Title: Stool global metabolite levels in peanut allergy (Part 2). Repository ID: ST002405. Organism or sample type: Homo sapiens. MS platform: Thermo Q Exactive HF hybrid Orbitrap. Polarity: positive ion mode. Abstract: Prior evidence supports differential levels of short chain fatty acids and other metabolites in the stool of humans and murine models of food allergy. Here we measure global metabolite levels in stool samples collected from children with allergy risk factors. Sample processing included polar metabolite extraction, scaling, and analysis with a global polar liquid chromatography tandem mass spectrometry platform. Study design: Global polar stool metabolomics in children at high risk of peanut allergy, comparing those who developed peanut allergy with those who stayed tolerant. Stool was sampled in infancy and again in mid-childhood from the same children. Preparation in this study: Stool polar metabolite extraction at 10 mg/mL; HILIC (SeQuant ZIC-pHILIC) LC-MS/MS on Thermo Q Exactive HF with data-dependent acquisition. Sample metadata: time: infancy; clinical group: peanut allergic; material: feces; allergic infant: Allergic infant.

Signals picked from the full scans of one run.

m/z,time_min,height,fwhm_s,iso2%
132.1023,3.73,1.8e5,10,-
316.1883,3.73,1.4e5,21,-
190.0532,3.73,1.0e5,16,-
227.1390,3.73,1.0e5,47,-
146.0604,3.73,1.0e5,8,-
302.1589,3.73,9.8e4,23,-
286.2020,3.76,6.8e5,19,-
258.1495,3.76,2.8e5,19,-
258.1480,3.76,2.8e5,18,-
144.9824,3.76,2.7e5,13,-
197.0811,3.76,2.2e5,11,-
86.0971,3.76,2.1e5,29,-
184.0972,3.76,1.6e5,40,-
210.0763,3.76,1.4e5,17,-
638.4441,3.76,1.4e5,24,-
314.2088,3.76,1.4e5,16,-
354.1200,3.76,1.3e5,29,-
186.0767,3.76,1.2e5,35,-
256.1464,3.76,1.0e5,14,-
188.0746,3.76,1.0e5,15,-
223.1442,3.79,5.1e5,30,-
219.1058,3.79,4.9e5,54,-
207.0879,3.79,3.4e5,30,-
205.1268,3.79,2.7e5,52,-
196.1081,3.79,1.8e5,21,-
188.1760,3.79,1.5e5,16,-
155.1183,3.79,1.5e5,16,-
625.4450,3.79,1.4e5,17,-
208.0802,3.79,1.2e5,15,-
280.1727,3.79,1.1e5,16,-
177.0550,3.79,1.1e5,43,-
234.0791,3.82,7.6e5,19,-
354.1233,3.82,1.7e5,35,-
124.0759,3.82,1.6e5,4,-
197.0815,3.82,1.3e5,8,-
300.3426,3.84,3.0e5,12,-
132.1022,3.84,2.2e5,28,-
72.0815,3.84,1.4e5,21,-
90.0920,3.84,1.1e5,18,-
277.1229,3.84,1.1e5,20,-
257.1504,3.86,4.3e5,15,-
285.1819,3.86,3.7e5,8,-
174.0765,3.86,3.4e5,22,-
257.1295,3.86,2.8e5,10,-
112.0764,3.86,2.4e5,10,-
152.0170,3.86,2.0e5,12,-
124.0764,3.86,1.8e5,14,-
139.0869,3.86,1.7e5,17,-
208.0810,3.86,1.6e5,20,-
227.1752,3.86,1.5e5,17,-
163.0969,3.86,1.4e5,10,-
311.1700,3.86,1.4e5,67,-
311.1727,3.86,1.3e5,36,-
431.2746,3.86,1.1e5,23,-
299.1807,3.86,1.0e5,23,-
335.1589,3.88,5.1e5,67,-
234.0975,3.88,4.8e5,41,14
103.0872,3.88,3.1e5,15,-
227.1762,3.88,1.3e5,19,-
213.1235,3.88,1.2e5,26,-
143.1264,3.88,1.1e5,25,-
625.4431,3.88,1.0e5,17,-
181.0261,3.88,9.8e4,14,-
234.0968,3.90,4.9e5,22,14
137.0714,3.90,1.6e5,17,-
186.1129,3.90,1.3e5,21,-
124.0874,3.92,4.2e5,13,-
234.0794,3.94,7.9e5,31,-
173.1289,3.94,5.4e5,23,-
506.2813,3.94,2.8e5,38,-
236.1838,3.94,2.3e5,89,-
110.0606,3.94,2.1e5,9,-
146.9806,3.94,2.0e5,21,-
198.0528,3.94,1.9e5,16,-
222.0802,3.94,1.2e5,9,-
265.1442,3.94,1.2e5,10,-
160.0797,3.94,1.1e5,6,-
472.3611,3.94,1.0e5,41,-
314.1809,3.94,9.8e4,15,-
205.1189,3.94,9.8e4,19,-
212.0982,3.96,2.8e5,43,-
637.4461,3.96,2.0e5,23,-
130.0502,3.96,1.3e5,18,-
279.1654,3.96,1.1e5,42,-
214.0912,3.96,1.0e5,29,-
167.9940,3.99,3.8e5,13,-
223.1164,3.99,2.2e5,7,-
188.1745,3.99,2.0e5,28,-
86.0973,3.99,1.3e5,9,-
152.1043,3.99,1.3e5,16,-
189.0759,3.99,1.2e5,26,-
280.1753,3.99,1.0e5,13,-
124.0763,3.99,1.0e5,7,-
243.1346,4.01,6.6e5,14,-
335.1613,4.01,5.8e5,60,-
266.1207,4.01,3.7e5,64,-
100.0940,4.01,2.3e5,19,-
196.0975,4.01,1.7e5,17,-
139.0183,4.01,1.4e5,35,-
146.0815,4.01,1.4e5,17,-
152.1053,4.01,1.1e5,12,-
216.1237,4.01,1.0e5,24,-
116.0533,4.03,8.0e5,16,-
300.1817,4.03,1.5e5,24,-
183.1131,4.05,5.1e5,12,-
112.0762,4.05,2.6e5,40,-
110.0606,4.05,2.3e5,15,-
251.1373,4.05,1.4e5,25,-
193.0975,4.05,1.3e5,44,-
196.0968,4.05,1.3e5,20,-
354.2865,4.05,1.3e5,31,-
211.1081,4.08,2.3e5,31,-
86.0970,4.08,2.1e5,16,-
194.0816,4.08,1.0e5,23,-
214.1078,4.10,2.9e5,35,-
271.1660,4.13,4.3e5,19,-
149.0811,4.13,1.4e5,15,-
146.0818,4.13,1.3e5,25,-
253.1170,4.13,1.1e5,44,-
241.1017,4.13,1.0e5,17,-
302.1722,4.15,4.0e5,39,-
199.1441,4.15,1.9e5,14,-
240.0853,4.15,1.2e5,45,-
278.1226,4.15,1.0e5,58,-
181.0723,4.17,8.2e5,17,-
141.1026,4.17,7.6e5,19,-
100.0584,4.17,4.0e5,13,-
253.1193,4.17,1.2e5,45,-
214.0916,4.17,1.1e5,9,-
241.0998,4.17,1.0e5,29,-
232.1187,4.19,3.3e5,11,-
196.1184,4.19,3.2e5,22,-
169.0975,4.19,2.8e5,41,-
100.0947,4.19,2.6e5,15,-
143.0706,4.19,1.6e5,12,-
191.0922,4.19,1.5e5,45,-
113.0602,4.19,1.5e5,19,-
369.1199,4.19,1.2e5,20,-
179.0917,4.21,7.1e5,19,-
151.0330,4.21,3.2e5,13,-
156.1388,4.21,3.0e5,26,-
249.1276,4.21,2.6e5,47,-
287.1014,4.21,2.4e5,56,-
202.1079,4.21,1.8e5,33,-
300.1792,4.21,1.8e5,61,-
201.1232,4.21,1.7e5,23,-
510.2951,4.21,1.3e5,11,-
130.0503,4.21,1.3e5,18,-
314.2057,4.21,1.3e5,35,-
180.1022,4.21,1.1e5,23,-
155.0473,4.21,1.0e5,26,-
264.1433,4.23,3.9e5,31,-
201.0736,4.23,3.6e5,20,-
209.1283,4.23,2.1e5,8,-
154.0867,4.23,1.4e5,25,-
154.0979,4.23,1.3e5,7,-
147.0656,4.23,1.2e5,16,-
176.0927,4.23,1.0e5,9,-
143.0708,4.26,2.0e5,6,-
287.0989,4.26,1.8e5,61,-
295.1640,4.26,1.8e5,71,-
188.1758,4.26,1.2e5,28,-
83.0499,4.26,1.0e5,25,-
105.0428,4.26,1.0e5,50,-
183.1133,4.28,6.6e5,25,-
101.0603,4.28,3.7e5,23,-
167.0820,4.28,3.1e5,20,-
298.0981,4.28,1.9e5,22,-
199.1081,4.28,1.7e5,22,-
148.0972,4.28,1.5e5,22,-
248.1138,4.28,1.5e5,11,-
103.1235,4.28,1.3e5,48,-
240.0833,4.28,1.1e5,36,-
129.0550,4.30,6.5e5,19,-
300.3401,4.30,3.5e5,11,-
164.0935,4.30,2.5e5,12,-
295.1666,4.30,2.4e5,60,-
256.1167,4.30,1.4e5,37,-
354.2832,4.30,1.4e5,128,-
83.0498,4.30,1.0e5,30,-
132.1024,4.33,2.1e5,20,-
96.0450,4.35,6.7e5,15,-
234.0802,4.35,3.4e5,12,-
72.0815,4.35,1.4e5,25,-
152.1073,4.35,1.0e5,20,-
86.0606,4.38,2.0e5,24,-
205.1269,4.40,3.6e5,21,-
257.1498,4.40,3.4e5,36,-
207.0884,4.40,2.5e5,30,-
256.1190,4.40,1.7e5,33,-
223.1069,4.40,1.6e5,7,-
143.0708,4.40,1.2e5,8,-
237.1222,4.40,1.2e5,27,-
201.1602,4.40,1.0e5,47,-
100.1127,4.40,9.9e4,24,-
164.0924,4.42,4.2e5,19,-
275.1610,4.44,5.0e5,24,-
194.1040,4.44,4.5e5,25,-
216.1434,4.44,2.2e5,10,-
267.1329,4.44,2.0e5,48,-
147.0657,4.44,1.5e5,33,-
201.1241,4.44,1.3e5,28,-
257.1507,4.46,2.6e5,15,-
298.0955,4.46,2.5e5,30,-
214.1080,4.46,1.8e5,14,-
234.0976,4.48,3.7e5,25,-
124.0398,4.48,3.6e5,17,-
174.1543,4.48,1.9e5,14,-
127.0867,4.48,1.6e5,10,-
189.0765,4.48,1.3e5,24,-
155.0819,4.48,1.1e5,19,-
191.0453,4.48,1.0e5,19,-
159.1133,4.50,6.9e5,23,-
209.1288,4.50,3.5e5,31,-
267.1351,4.50,2.3e5,52,-
262.1275,4.50,2.0e5,29,-
132.0854,4.50,1.8e5,18,-
72.0816,4.50,1.7e5,13,-
152.1075,4.50,1.6e5,14,-
189.0760,4.50,1.3e5,27,-
314.2090,4.50,1.2e5,34,-
171.0657,4.50,1.1e5,15,-
279.1679,4.50,1.1e5,42,-
236.1131,4.50,1.0e5,44,-
140.0708,4.50,9.9e4,7,-
273.1247,4.52,1.1e5,7,-
90.0920,4.54,1.2e5,36,-
157.0976,4.54,1.2e5,26,-
236.1146,4.54,1.0e5,43,-
229.0915,4.54,1.0e5,7,-
174.0708,4.56,2.1e5,11,-
251.1379,4.56,1.6e5,26,-
172.1085,4.56,1.6e5,17,-
165.0664,4.56,1.3e5,23,-
72.0452,4.56,1.2e5,16,-
181.0612,4.59,4.5e5,47,-
236.1849,4.59,1.9e5,65,-
234.1348,4.59,1.6e5,17,-
252.1241,4.59,1.4e5,33,-
194.0815,4.59,1.1e5,21,-
127.0871,4.63,7.4e5,17,-
231.1346,4.63,2.6e5,8,-
264.1443,4.63,2.4e5,8,-
218.1219,4.63,2.4e5,12,-
248.1143,4.63,1.8e5,50,-
262.0393,4.63,1.5e5,10,-
511.2881,4.63,1.3e5,11,-
252.1221,4.63,1.2e5,25,-
193.0725,4.63,1.1e5,23,-
243.0967,4.65,2.6e5,29,-
149.0813,4.65,2.1e5,15,-
103.0396,4.65,2.1e5,18,-
239.1379,4.65,1.8e5,24,-
72.0815,4.65,1.5e5,13,-
233.9143,4.65,1.3e5,11,-
235.9123,4.65,1.2e5,11,-
182.0817,4.65,1.2e5,25,-
79.0219,4.65,1.1e5,9,-
171.0658,4.65,1.1e5,14,-
185.0925,4.65,1.0e5,27,-
215.1035,4.65,1.0e5,25,-
243.0985,4.68,3.0e5,27,-
300.1820,4.68,1.4e5,34,-
186.0766,4.68,1.3e5,9,-
513.2971,4.68,1.2e5,24,-
160.1338,4.68,1.2e5,25,-
160.1335,4.70,1.3e5,28,-
248.1482,4.70,1.2e5,19,-
188.0926,4.70,1.2e5,12,-
123.0558,4.72,6.4e5,13,-
279.0635,4.72,2.6e5,24,-
262.0371,4.72,1.5e5,23,-
216.1234,4.72,1.4e5,51,-
279.0657,4.74,3.4e5,19,-
163.0428,4.74,2.0e5,18,-
251.1379,4.74,2.0e5,10,-
248.1121,4.74,1.8e5,50,-
191.0456,4.74,1.7e5,35,-
149.0815,4.74,1.4e5,14,-
180.0871,4.74,1.4e5,21,-
198.1129,4.74,1.1e5,36,-
161.1006,4.76,5.9e5,23,-
176.0379,4.76,5.9e5,49,-
90.0557,4.76,2.6e5,19,-
273.1243,4.76,2.5e5,25,-
142.0869,4.76,2.2e5,20,-
322.1512,4.76,1.9e5,70,-
379.2056,4.76,1.2e5,64,-
280.1571,4.76,1.2e5,11,-
214.0914,4.76,1.0e5,26,-
141.1027,4.78,4.9e5,17,-
174.1531,4.78,1.9e5,16,-
513.3032,4.78,1.5e5,26,-
90.0920,4.78,1.1e5,31,-
447.2220,4.80,3.7e5,40,-
191.1111,4.80,2.8e5,33,-
322.1482,4.80,2.0e5,46,-
202.1081,4.80,1.8e5,16,-
251.0488,4.80,1.1e5,17,-
131.0820,4.83,4.4e5,4,-
236.1217,4.83,1.9e5,19,-
102.0556,4.83,1.6e5,23,-
126.0552,4.83,1.4e5,20,-
241.1174,4.83,1.2e5,16,-
155.0819,4.83,1.1e5,26,-
131.0708,4.83,1.1e5,20,-
243.1342,4.85,7.0e5,31,-
152.0711,4.85,5.7e5,18,-
220.1182,4.85,5.4e5,24,-
264.1433,4.85,5.0e5,35,-
154.0979,4.85,4.4e5,21,-
266.0796,4.85,3.7e5,15,-
181.0975,4.85,2.6e5,28,-
167.0932,4.85,2.5e5,18,-
130.0503,4.85,1.6e5,30,-
220.1003,4.85,1.2e5,30,-
239.1389,4.85,1.2e5,42,-
193.0976,4.85,1.2e5,30,-
177.0772,4.85,1.1e5,16,-
411.2215,4.85,1.0e5,32,-
171.1132,4.87,6.5e5,98,-
200.0922,4.87,4.5e5,49,-
266.0816,4.87,4.1e5,18,-
180.0659,4.87,3.5e5,32,-
294.2481,4.87,2.9e5,46,-
273.1224,4.87,2.5e5,24,-
120.0661,4.87,2.4e5,16,-
233.0304,4.87,2.1e5,20,-
180.1598,4.87,1.5e5,64,-
150.0589,4.87,1.4e5,19,-
185.0925,4.87,1.4e5,20,-
221.0927,4.87,1.3e5,8,-
96.0451,4.87,1.2e5,16,-
186.1130,4.87,1.2e5,15,-
391.2054,4.87,1.2e5,34,-
196.0605,4.87,1.2e5,12,-
198.1132,4.87,1.2e5,24,-
237.1244,4.87,1.1e5,53,-
72.0816,4.87,1.1e5,12,-
187.1081,4.87,1.0e5,28,-
166.0503,4.90,2.8e5,57,-
222.0800,4.90,1.6e5,24,-
254.0082,4.90,1.5e5,18,-
159.0655,4.90,1.5e5,20,-
288.1566,4.90,1.3e5,47,-
254.0106,4.90,1.3e5,20,-
232.1184,4.90,1.3e5,73,-
148.0431,4.90,1.2e5,34,-
161.0924,4.90,1.1e5,19,-
154.0504,4.90,1.1e5,13,-
511.2822,4.92,2.8e5,33,-
300.3422,4.92,1.9e5,10,-
128.0710,4.92,1.8e5,12,-
379.2095,4.92,1.1e5,66,-
302.1514,4.94,2.5e5,28,-
251.1379,4.94,1.6e5,11,-
228.0869,4.94,1.4e5,20,-
220.1012,4.94,1.2e5,13,-
288.1455,4.94,1.1e5,58,-
502.2850,4.94,1.1e5,69,-
198.0766,4.94,1.0e5,20,-
287.1588,4.96,1.9e5,53,-
138.0554,4.96,1.8e5,28,-
176.1169,4.96,1.6e5,46,-
288.1539,4.96,1.4e5,65,-
129.1108,4.96,1.0e5,12,-
511.2871,4.98,2.3e5,21,-
286.0890,4.98,1.5e5,33,-
156.0659,4.98,1.4e5,13,-
186.1128,4.98,1.4e5,20,-
90.0558,4.98,1.2e5,7,-
127.0873,4.98,9.9e4,12,-
213.0989,5.01,4.9e5,9,-
223.1080,5.01,4.5e5,35,-
216.1428,5.01,4.2e5,73,-
177.0663,5.01,2.5e5,21,-
174.1546,5.01,2.3e5,37,-
170.0929,5.01,1.8e5,16,-
287.1614,5.01,1.8e5,55,-
205.1268,5.01,1.6e5,18,-
250.1296,5.01,1.5e5,24,-
249.0915,5.01,1.1e5,50,-
256.1465,5.01,1.0e5,27,-
100.0763,5.03,6.4e5,16,-
292.1726,5.03,2.8e5,36,-
154.0867,5.03,2.0e5,24,-
250.1275,5.03,1.5e5,30,-
502.2880,5.03,1.4e5,47,-
239.1401,5.03,1.1e5,23,-
139.0184,5.03,1.0e5,16,-
264.1448,5.05,3.7e5,15,-
157.0977,5.05,1.5e5,37,-
161.1007,5.05,1.2e5,6,-
187.1446,5.07,3.3e5,38,-
86.0971,5.07,2.7e5,32,-
286.0913,5.07,2.6e5,28,-
201.0873,5.07,2.5e5,17,-
131.0708,5.07,1.0e5,6,-
86.0607,5.09,1.1e5,62,-
213.1240,5.11,2.3e5,18,-
